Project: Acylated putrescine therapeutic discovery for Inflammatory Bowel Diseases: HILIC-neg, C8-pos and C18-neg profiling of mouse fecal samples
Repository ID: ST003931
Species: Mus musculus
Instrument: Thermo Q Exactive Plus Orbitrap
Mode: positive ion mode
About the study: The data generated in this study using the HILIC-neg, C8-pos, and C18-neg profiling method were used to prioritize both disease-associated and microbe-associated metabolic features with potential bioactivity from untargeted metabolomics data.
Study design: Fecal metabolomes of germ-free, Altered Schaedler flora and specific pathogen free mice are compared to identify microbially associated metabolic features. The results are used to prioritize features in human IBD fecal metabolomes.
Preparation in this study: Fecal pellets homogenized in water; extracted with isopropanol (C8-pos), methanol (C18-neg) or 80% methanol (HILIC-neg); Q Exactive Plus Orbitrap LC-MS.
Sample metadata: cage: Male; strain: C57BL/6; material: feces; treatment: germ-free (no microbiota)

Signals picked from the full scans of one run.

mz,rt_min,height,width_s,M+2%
653.799,6.57,3.6e5,6,-
625.118,6.57,2.1e5,7,-
639.794,6.58,2.4e5,6,-
922.745,6.58,7.6e5,6,23
708.178,6.58,2.9e5,7,-
798.493,6.59,5.7e5,5,-
624.784,6.59,4.3e5,7,-
601.112,6.59,2.6e5,6,-
647.382,6.59,2.4e5,4,-
722.853,6.60,2.9e5,5,-
340.321,6.60,2.0e5,5,-
427.356,6.60,1.1e6,4,-
449.339,6.60,2.2e5,8,-
323.294,6.60,2.2e5,4,-
587.418,6.61,8.7e5,5,-
601.385,6.61,6.1e5,5,-
799.496,6.61,3.2e5,5,-
610.108,6.61,2.6e5,9,-
351.323,6.61,4.7e5,6,-
778.631,6.61,3.5e5,14,-
571.093,6.61,3.3e5,8,-
585.768,6.61,2.7e5,7,-
451.360,6.61,2.4e5,4,-
708.512,6.61,2.1e5,6,-
707.843,6.62,3.0e5,6,-
628.194,6.62,2.6e5,4,47
421.321,6.62,3.2e5,9,-
432.299,6.63,3.0e5,4,-
722.519,6.63,2.5e5,6,-
571.426,6.63,2.3e5,7,-
595.768,6.63,2.1e5,4,-
411.325,6.63,9.8e5,4,-
450.357,6.63,9.1e5,10,-
395.367,6.63,7.9e5,4,-
410.317,6.63,7.5e5,7,-
433.307,6.63,4.7e5,4,-
409.311,6.63,3.7e5,8,-
477.368,6.63,3.6e5,9,-
595.099,6.63,3.1e5,7,-
693.168,6.63,2.9e5,7,-
609.774,6.63,2.9e5,6,-
449.281,6.63,2.7e5,4,-
934.745,6.63,2.3e5,5,32
847.621,6.64,2.2e5,7,-
825.608,6.64,2.1e5,7,-
810.494,6.64,2.9e5,5,-
556.752,6.64,2.1e5,8,-
442.300,6.65,7.9e5,9,-
613.386,6.65,3.4e5,4,-
678.492,6.65,3.9e5,7,-
556.417,6.66,2.8e5,8,-
457.271,6.66,2.5e5,10,-
595.434,6.67,2.6e5,7,-
664.151,6.68,4.1e5,6,-
664.485,6.68,2.3e5,7,-
584.421,6.68,2.1e5,5,-
429.372,6.68,1.1e6,4,-
803.595,6.69,3.0e5,8,-
781.582,6.69,7.4e5,10,-
425.338,6.69,6.0e5,4,-
451.353,6.69,4.6e5,6,-
649.142,6.69,3.9e5,8,-
385.346,6.69,2.2e5,3,-
527.066,6.69,4.4e5,9,-
580.758,6.69,2.3e5,8,-
541.742,6.69,2.2e5,8,-
663.817,6.70,3.5e5,8,-
649.810,6.71,2.5e5,6,-
351.345,6.71,2.2e5,5,-
634.800,6.72,4.1e5,6,-
350.341,6.72,9.5e5,4,-
756.542,6.72,2.3e5,4,-
527.401,6.73,3.8e5,9,-
688.158,6.73,2.6e5,7,-
635.135,6.73,2.2e5,8,-
393.315,6.74,1.2e6,4,-
634.466,6.74,3.6e5,8,-
687.823,6.74,2.3e5,6,-
673.148,6.74,2.3e5,7,-
580.434,6.74,6.2e5,5,-
619.791,6.74,4.2e5,6,-
658.807,6.74,2.7e5,7,-
742.201,6.75,2.5e5,7,-
572.166,6.75,2.4e5,3,-
450.430,6.76,1.1e6,4,5
598.432,6.76,3.6e5,4,-
673.482,6.76,3.0e5,7,-
620.125,6.76,4.0e5,7,-
591.417,6.77,5.1e5,15,-
658.472,6.77,3.3e5,5,-
582.472,6.77,6.5e5,4,11
620.455,6.78,3.1e5,7,-
644.131,6.78,2.7e5,9,-
741.866,6.78,2.2e5,7,-
605.115,6.78,4.0e5,7,-
727.190,6.78,3.2e5,6,-
590.440,6.79,4.3e5,6,-
643.796,6.79,2.8e5,7,-
605.784,6.79,2.3e5,8,-
591.108,6.80,2.5e5,7,-
550.152,6.80,2.5e5,5,-
624.444,6.81,6.9e5,3,-
629.121,6.81,3.1e5,6,-
712.515,6.82,3.6e5,8,-
625.449,6.82,2.4e5,4,-
653.453,6.82,1.0e6,5,13
567.419,6.82,9.1e5,4,-
936.762,6.82,8.8e5,6,-
424.333,6.82,7.6e5,4,-
608.487,6.82,6.9e5,5,-
661.398,6.82,6.1e5,4,-
585.430,6.82,5.3e5,5,-
697.840,6.82,3.7e5,7,-
683.833,6.82,3.3e5,7,-
854.629,6.82,3.3e5,6,-
698.508,6.82,2.6e5,7,-
957.736,6.82,2.6e5,5,-
727.860,6.82,2.3e5,6,-
929.705,6.82,2.2e5,6,-
675.414,6.82,2.1e5,4,-
549.409,6.82,2.1e5,4,-
575.764,6.83,4.3e5,7,-
729.385,6.83,3.2e5,4,-
561.424,6.83,3.2e5,9,-
352.357,6.83,2.9e5,4,-
425.341,6.83,1.0e6,4,-
423.325,6.83,6.4e5,5,-
683.164,6.83,4.3e5,7,-
614.447,6.83,3.5e5,7,-
442.367,6.84,2.9e5,4,-
667.414,6.84,5.7e5,5,-
570.436,6.84,4.1e5,5,-
602.436,6.84,3.7e5,6,-
669.157,6.84,3.2e5,7,-
447.323,6.84,3.2e5,5,-
683.498,6.85,4.8e5,7,-
698.174,6.85,3.9e5,8,-
833.118,6.85,3.7e5,8,-
635.450,6.85,3.1e5,4,-
599.771,6.85,2.5e5,7,-
636.456,6.85,2.2e5,4,-
657.432,6.85,7.0e5,4,9
547.082,6.85,3.5e5,7,-
855.131,6.85,2.9e5,9,-
576.434,6.85,2.1e5,8,-
832.616,6.86,3.4e5,9,-
433.331,6.86,5.9e5,9,-
597.682,6.86,2.1e5,8,-
546.414,6.87,7.3e5,8,-
561.089,6.87,3.6e5,10,-
811.606,6.87,4.8e5,9,-
721.845,6.87,2.1e5,5,-
707.504,6.88,2.3e5,6,-
692.829,6.88,2.1e5,7,-
810.603,6.89,8.7e5,9,-
453.369,6.89,8.6e5,5,-
413.377,6.89,5.1e5,4,-
653.813,6.89,4.9e5,7,-
668.489,6.89,4.9e5,7,-
423.344,6.89,2.9e5,4,-
597.430,6.89,2.2e5,6,-
654.482,6.90,3.1e5,7,-
776.223,6.90,2.9e5,6,-
692.495,6.90,2.5e5,7,-
678.153,6.90,2.2e5,7,-
707.170,6.90,2.0e5,6,-
639.138,6.91,4.9e5,8,-
586.675,6.91,2.3e5,5,-
564.663,6.92,2.5e5,7,-
761.213,6.92,2.2e5,7,-
439.354,6.92,2.5e5,6,-
463.377,6.92,2.2e5,6,-
599.445,6.93,5.8e5,3,-
575.669,6.93,2.1e5,8,-
639.806,6.93,3.3e5,8,-
575.418,6.93,2.2e5,5,-
624.463,6.93,4.9e5,7,-
663.479,6.93,3.2e5,7,-
833.480,6.94,2.4e5,4,-
746.537,6.94,2.4e5,7,-
677.819,6.94,2.0e5,9,-
761.547,6.95,2.8e5,6,-
732.531,6.95,2.8e5,5,-
634.128,6.95,2.5e5,8,-
663.144,6.95,2.3e5,8,-
553.405,6.95,2.1e5,5,-
609.787,6.95,5.1e5,8,-
717.521,6.96,4.2e5,8,-
648.468,6.96,2.5e5,8,-
553.656,6.97,2.5e5,6,-
905.663,6.97,2.3e5,8,-
516.477,6.97,4.1e5,4,-
731.862,6.98,3.5e5,7,-
542.650,6.98,2.4e5,7,-
400.378,6.99,3.6e5,5,-
610.456,6.99,3.4e5,6,-
419.328,6.99,2.9e5,3,-
682.576,6.99,2.8e5,4,-
633.793,6.99,2.8e5,7,-
419.244,6.99,2.2e5,3,-
595.446,6.99,5.7e5,8,-
365.339,6.99,4.0e5,7,-
717.187,6.99,3.8e5,7,-
717.855,6.99,3.1e5,7,-
883.651,6.99,2.9e5,8,-
634.460,6.99,2.6e5,7,-
906.165,6.99,2.3e5,8,-
619.453,7.00,2.2e5,8,-
702.511,7.01,4.9e5,7,-
595.781,7.01,2.9e5,6,-
531.643,7.01,2.0e5,6,-
580.771,7.01,5.5e5,9,-
393.333,7.01,5.3e5,4,-
619.118,7.01,2.2e5,8,-
687.836,7.02,5.8e5,7,-
617.417,7.02,5.4e5,5,-
595.112,7.02,5.2e5,9,-
814.525,7.02,4.9e5,5,17
399.398,7.02,3.4e5,4,-
703.180,7.02,3.3e5,8,-
383.330,7.03,5.7e5,5,-
580.436,7.03,5.7e5,8,-
579.461,7.03,3.0e5,4,-
692.467,7.03,2.8e5,5,-
732.683,7.03,2.3e5,4,-
938.777,7.03,2.2e5,5,-
421.382,7.03,9.6e5,5,-
673.160,7.03,5.8e5,8,-
973.803,7.03,2.7e5,3,-
457.404,7.03,2.1e5,4,-
861.637,7.04,3.9e5,8,-
608.431,7.04,3.6e5,5,-
600.935,7.04,2.2e5,6,-
612.193,7.04,2.1e5,7,-
839.625,7.04,9.3e5,9,-
480.389,7.04,6.1e5,5,-
488.446,7.04,2.5e5,5,-
404.409,7.05,3.2e5,4,-
445.367,7.05,2.7e5,4,-
411.323,7.05,2.3e5,5,-
673.829,7.05,4.1e5,8,-
565.761,7.06,9.6e5,9,-
371.399,7.06,5.5e5,5,-
363.342,7.06,3.2e5,5,-
485.360,7.06,2.5e5,5,-
505.403,7.06,3.3e5,4,-
590.180,7.06,3.1e5,6,-
566.764,7.06,2.1e5,10,-
673.495,7.06,6.4e5,8,-
658.485,7.06,6.1e5,9,-
780.560,7.06,2.5e5,6,-
589.929,7.06,2.4e5,7,-
464.409,7.07,6.5e5,4,-
447.383,7.07,3.1e5,4,-
601.186,7.07,2.8e5,6,-
553.440,7.07,2.1e5,3,-
362.339,7.07,1.2e6,5,-
840.126,7.07,8.6e5,9,-
934.640,7.07,6.3e5,3,20
469.365,7.07,6.3e5,4,-
566.430,7.07,5.3e5,9,-
939.595,7.07,3.9e5,4,24
575.422,7.07,2.8e5,3,-
658.819,7.08,7.4e5,7,-
659.154,7.08,4.3e5,8,-
590.430,7.08,2.1e5,6,-
765.885,7.08,2.8e5,8,-
252.045,7.09,2.1e5,32,-
578.922,7.09,2.5e5,5,-
751.878,7.10,2.9e5,6,-
682.826,7.10,2.5e5,6,-
643.810,7.10,6.5e5,8,-
766.554,7.10,2.1e5,8,-
409.346,7.11,3.8e5,5,-
579.173,7.11,2.6e5,7,-
498.345,7.12,3.1e5,10,-
567.916,7.12,2.5e5,8,-
630.137,7.12,2.4e5,9,-
751.544,7.12,3.8e5,7,-
668.150,7.13,2.6e5,7,-
935.186,7.13,2.5e5,9,-
629.134,7.13,7.5e5,9,-
751.209,7.14,3.3e5,7,-
568.166,7.14,3.0e5,6,-
736.534,7.14,3.8e5,8,-
467.385,7.14,3.9e5,5,-
556.909,7.14,2.2e5,7,-
629.469,7.15,7.5e5,8,-
416.409,7.15,6.6e5,5,-
399.383,7.15,4.8e5,4,-
913.674,7.15,2.2e5,8,-
737.202,7.15,3.4e5,6,-
934.685,7.15,2.4e5,8,-
653.476,7.16,2.9e5,8,-
397.415,7.16,4.7e5,4,-
557.160,7.16,2.8e5,7,-
546.153,7.16,2.6e5,7,-
614.459,7.17,7.0e5,9,-
722.193,7.17,4.7e5,8,-
638.800,7.18,2.2e5,8,-
707.183,7.18,4.9e5,9,-
653.141,7.18,2.1e5,9,-
453.369,7.18,5.2e5,9,-
912.671,7.18,3.5e5,7,-
637.709,7.18,2.4e5,6,-
302.937,7.18,2.0e5,65,-
431.351,7.19,9.5e5,3,-
600.118,7.19,7.1e5,9,-
721.858,7.19,4.1e5,7,-
890.658,7.19,3.8e5,9,-
535.147,7.19,2.8e5,7,-
600.787,7.19,2.1e5,8,-
615.947,7.19,2.1e5,7,-
638.465,7.19,2.6e5,8,-
534.896,7.20,2.7e5,6,-
407.328,7.20,5.9e5,4,-
586.111,7.20,2.9e5,9,-
599.783,7.21,7.0e5,9,-
604.690,7.21,3.3e5,6,-
453.333,7.21,3.1e5,4,-
800.576,7.21,2.5e5,7,-
545.902,7.21,2.4e5,6,-
650.442,7.21,2.1e5,4,-
600.451,7.21,6.0e5,11,-
397.367,7.21,3.6e5,4,-
799.907,7.21,2.1e5,7,-
585.108,7.22,1.2e6,10,-
692.507,7.22,5.7e5,9,-
615.696,7.22,2.6e5,7,-
446.420,7.22,2.6e5,4,-
678.835,7.22,2.6e5,8,-
397.346,7.23,1.0e6,4,-
869.146,7.23,8.3e5,9,-
524.140,7.23,2.2e5,6,-
397.382,7.23,2.9e5,4,-
564.461,7.23,2.4e5,4,-
785.900,7.23,2.3e5,7,-
585.777,7.24,7.5e5,9,-
561.414,7.24,2.7e5,4,-
800.241,7.24,2.6e5,6,-
868.645,7.24,8.4e5,10,-
677.832,7.24,7.1e5,9,-
569.415,7.24,5.2e5,3,-
604.940,7.24,2.2e5,7,-
593.683,7.25,3.5e5,6,-
664.160,7.25,2.8e5,7,-
593.433,7.25,2.7e5,6,-
785.231,7.26,2.5e5,7,-
582.927,7.26,2.8e5,7,-
599.445,7.27,8.7e5,8,-
663.156,7.27,8.6e5,8,-
478.425,7.27,5.9e5,4,-
682.446,7.27,3.1e5,4,-
963.705,7.27,2.2e5,9,-
653.452,7.27,4.0e5,5,18
582.425,7.27,2.8e5,6,-
570.438,7.27,2.1e5,4,-
648.481,7.28,8.5e5,9,-
770.556,7.28,3.2e5,8,-
568.427,7.29,1.3e6,9,-
672.488,7.29,2.1e5,9,-
582.676,7.29,3.6e5,6,-
447.346,7.30,9.6e5,5,-
469.329,7.30,5.1e5,5,-
755.880,7.30,3.8e5,7,-
741.540,7.30,5.6e5,7,-
756.549,7.30,3.0e5,8,-
571.921,7.30,2.6e5,7,-
964.206,7.30,2.5e5,7,-
560.413,7.30,3.4e5,6,-
649.484,7.30,2.5e5,8,-
571.670,7.31,3.5e5,8,-
560.663,7.31,3.4e5,7,-
727.199,7.32,4.2e5,9,-
741.874,7.32,3.6e5,9,-
431.328,7.32,2.0e5,4,-
633.806,7.32,9.5e5,9,-
634.809,7.32,3.2e5,7,-
571.419,7.32,3.1e5,7,-
941.692,7.32,2.9e5,7,-
560.914,7.32,2.3e5,7,-
409.346,7.33,1.1e6,4,-
630.207,7.33,2.5e5,7,-
672.822,7.33,2.2e5,7,-
442.404,7.34,6.4e5,4,-
634.475,7.34,6.2e5,7,-
712.523,7.34,4.5e5,9,-
741.205,7.34,4.2e5,8,-
629.956,7.34,2.0e5,5,-
619.130,7.34,9.6e5,9,-
449.153,7.34,4.0e5,76,-
919.679,7.34,3.6e5,9,-
549.657,7.34,3.5e5,8,-
646.425,7.34,3.2e5,4,-
618.949,7.34,2.9e5,6,-
641.213,7.34,2.4e5,7,-
727.533,7.34,2.1e5,7,-
726.530,7.35,5.2e5,8,-
711.854,7.35,7.0e5,8,-
549.407,7.35,3.3e5,9,-
